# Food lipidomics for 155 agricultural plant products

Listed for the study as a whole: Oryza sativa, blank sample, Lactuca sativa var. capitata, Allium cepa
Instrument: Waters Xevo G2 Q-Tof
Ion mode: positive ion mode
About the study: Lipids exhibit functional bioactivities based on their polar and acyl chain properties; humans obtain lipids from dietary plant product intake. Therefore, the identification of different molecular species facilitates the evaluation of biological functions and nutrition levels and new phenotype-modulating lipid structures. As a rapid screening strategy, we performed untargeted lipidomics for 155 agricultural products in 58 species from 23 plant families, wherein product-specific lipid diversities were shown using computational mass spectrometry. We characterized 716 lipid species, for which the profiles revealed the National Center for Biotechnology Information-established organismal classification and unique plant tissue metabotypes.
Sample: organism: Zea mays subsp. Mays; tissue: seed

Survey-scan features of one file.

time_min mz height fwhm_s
0.91 324.2390 7.5e2 5
0.91 267.1420 6.6e2 2
0.91 197.1571 6.5e2 3
0.91 193.1430 6.2e2 4
0.91 281.1381 5.7e2 2
0.91 199.1698 5.7e2 4
0.91 316.1672 5.6e2 2
0.93 237.1509 8.4e2 3
0.93 220.1177 8.0e2 2
0.93 215.1291 7.1e2 8
0.93 121.1007 6.4e2 3
0.93 197.1192 1.2e3 17
0.93 101.0604 9.6e2 3
0.93 239.1573 9.4e2 4
0.94 173.1178 1.9e3 7
0.94 337.2313 1.2e3 9
0.94 288.1759 1.0e3 4
0.94 332.2784 7.6e2 5
0.94 251.1242 6.8e2 4
0.94 197.1502 6.2e2 4
0.94 337.2373 1.2e3 5
0.94 103.9566 7.9e2 9
0.94 251.1849 6.7e2 3
0.95 201.1124 1.3e3 7
0.95 170.1274 1.3e3 5
0.95 269.2472 1.2e3 4
0.95 244.1578 1.1e3 6
0.95 223.1329 9.5e2 4
0.95 193.1214 9.4e2 5
0.95 269.1758 8.2e2 4
0.95 253.1816 7.7e2 3
0.95 195.1010 6.7e2 2
0.95 143.0704 5.9e2 2
0.95 209.1189 1.4e3 4
0.95 185.1165 9.4e2 11
0.95 225.1187 8.8e2 2
0.95 255.2011 8.3e2 4
0.95 304.1756 7.2e2 3
0.95 331.2718 5.8e2 3
0.96 227.1992 7.9e2 8
0.96 229.1378 7.4e2 2
0.96 283.1564 6.5e2 4
0.96 223.1355 6.3e2 5
0.97 241.1465 1.0e3 3
0.97 491.3895 9.4e2 6
0.97 455.3557 8.2e2 6
0.97 315.2527 8.0e2 2
0.97 457.3678 6.7e2 3
0.97 155.0714 6.0e2 10
0.97 267.1564 1.5e3 2
0.97 225.1150 8.4e2 2
0.97 257.1397 8.3e2 6
0.97 303.1884 7.1e2 2
0.97 311.2947 5.5e2 5
0.98 298.2465 9.3e2 3
0.98 675.3879 5.8e2 3
0.98 288.1814 1.3e3 3
0.98 660.4202 1.3e3 3
0.98 274.1654 8.7e2 7
0.98 271.1950 8.7e2 6
0.98 141.0904 7.2e2 2
0.98 313.2026 6.6e2 2
0.98 272.1503 6.0e2 3
0.99 123.0814 1.5e3 12
0.99 171.1507 1.2e3 8
0.99 197.1154 8.7e2 1
0.99 165.0909 7.9e2 7
0.99 256.1624 5.5e2 2
0.99 255.1552 1.1e3 1
0.99 111.0823 9.4e2 1
0.99 277.1814 8.2e2 3
0.99 197.1537 6.3e2 2
0.99 173.1218 1.0e3 2
0.99 269.1325 7.6e2 3
0.99 293.2133 7.4e2 2
0.99 137.0957 7.2e2 9
0.99 265.1443 7.0e2 2
0.99 304.1772 6.7e2 3
0.99 251.1291 6.6e2 3
0.99 237.1820 5.8e2 2
1.00 269.2462 1.3e3 4
1.00 197.1209 8.3e2 1
1.00 195.1009 8.1e2 1
1.00 288.1862 8.1e2 5
1.00 193.1247 8.1e2 7
1.00 318.1921 7.8e2 8
1.00 225.1500 7.6e2 7
1.00 265.2137 7.2e2 4
1.00 199.0954 6.7e2 6
1.00 229.1819 5.6e2 3
1.00 195.1246 1.3e3 2
1.00 227.2037 9.7e2 13
1.00 267.1541 8.7e2 3
1.00 145.9882 7.0e2 2
1.00 312.1881 6.3e2 2
1.01 246.1719 1.3e3 7
1.01 269.1389 1.1e3 5
1.01 271.1503 1.1e3 1
1.01 331.2655 9.8e2 3
1.01 179.1040 8.7e2 2
